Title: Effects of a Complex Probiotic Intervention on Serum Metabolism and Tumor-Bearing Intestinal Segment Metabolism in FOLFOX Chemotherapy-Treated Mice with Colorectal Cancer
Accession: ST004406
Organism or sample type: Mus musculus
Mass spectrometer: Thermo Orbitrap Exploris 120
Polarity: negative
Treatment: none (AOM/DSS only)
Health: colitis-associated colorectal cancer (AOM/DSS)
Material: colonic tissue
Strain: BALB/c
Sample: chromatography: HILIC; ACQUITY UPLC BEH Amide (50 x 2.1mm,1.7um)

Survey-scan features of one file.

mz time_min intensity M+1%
556.323 1.97 7.2e5 -
241.092 1.97 5.3e5 -
515.271 1.97 4.6e5 -
564.290 1.97 4.1e5 -
644.302 1.97 3.8e5 -
906.564 1.97 3.5e5 -
811.420 1.97 3.3e5 -
229.118 1.97 3.1e5 -
742.339 1.97 2.9e5 -
211.081 1.97 2.0e5 -
732.393 1.98 1.8e6 39
538.349 1.98 1.5e6 29
718.341 1.98 1.2e6 36
393.197 1.98 1.1e6 -
146.060 1.98 9.4e5 -
537.254 1.98 5.0e5 -
417.118 1.98 3.7e5 -
187.001 1.98 3.5e5 -
616.346 1.98 3.3e5 -
1000.473 1.98 3.1e5 -
553.227 1.98 2.8e5 -
986.422 1.98 2.7e5 -
330.202 1.99 2.2e6 15
171.027 1.99 9.7e5 -
526.349 1.99 6.3e5 -
392.032 1.99 4.3e5 -
380.141 1.99 3.5e5 -
199.072 1.99 3.4e5 -
247.013 1.99 3.4e5 -
294.111 1.99 2.7e5 -
549.291 1.99 2.6e5 -
275.057 1.99 2.2e5 -
395.033 1.99 2.0e5 -
331.117 1.99 1.8e5 -
247.062 1.99 1.7e5 -
706.377 2.01 1.2e6 33
346.076 2.01 7.3e5 -
365.049 2.01 5.1e5 -
210.037 2.01 3.0e5 -
322.124 2.01 2.9e5 -
620.130 2.01 2.8e5 -
560.274 2.01 2.7e5 -
174.001 2.01 2.7e5 -
501.293 2.01 2.6e5 -
98.028 2.01 2.6e5 -
273.170 2.01 2.2e5 -
95.025 2.01 2.1e5 -
100.029 2.01 1.8e5 -
512.334 2.02 1.4e6 24
424.245 2.02 4.8e5 -
240.098 2.02 4.3e5 -
325.201 2.02 4.3e5 -
485.090 2.02 4.2e5 -
523.275 2.02 3.9e5 -
559.311 2.02 2.5e5 -
171.014 2.02 2.4e5 -
346.044 2.02 2.0e5 -
111.020 2.03 1.4e6 -
103.039 2.03 1.3e6 -
156.990 2.03 1.2e6 -
497.310 2.03 1.1e6 29
675.359 2.03 6.1e5 35
424.282 2.03 4.9e5 -
418.108 2.03 4.3e5 -
303.093 2.03 3.7e5 -
503.267 2.03 2.7e5 -
636.103 2.03 2.7e5 -
362.144 2.03 2.6e5 -
299.149 2.03 2.4e5 -
347.036 2.03 2.1e5 -
148.040 2.03 1.9e5 -
217.002 2.04 1.0e6 -
201.025 2.04 1.0e6 12
188.035 2.04 8.7e5 -
368.023 2.04 8.5e5 12
349.075 2.04 6.5e5 18
470.274 2.04 5.6e5 28
505.255 2.04 2.2e5 -
144.045 2.04 2.1e5 -
506.308 2.04 2.0e5 -
492.256 2.04 2.0e5 -
99.021 2.04 1.7e5 -
352.050 2.05 1.3e6 16
134.894 2.05 8.7e5 -
129.019 2.05 7.4e5 -
327.216 2.05 7.2e5 17
184.061 2.05 6.6e5 -
410.266 2.05 4.3e5 -
131.071 2.05 4.2e5 -
300.192 2.05 4.0e5 -
147.066 2.05 3.5e5 -
136.891 2.05 3.2e5 -
325.031 2.05 2.6e5 -
160.061 2.05 2.3e5 -
341.004 2.05 1.9e5 -
257.042 2.05 1.9e5 -
453.001 2.05 1.8e5 -
227.999 2.05 1.7e5 -
484.275 2.05 1.7e5 -
151.061 2.06 1.8e6 6
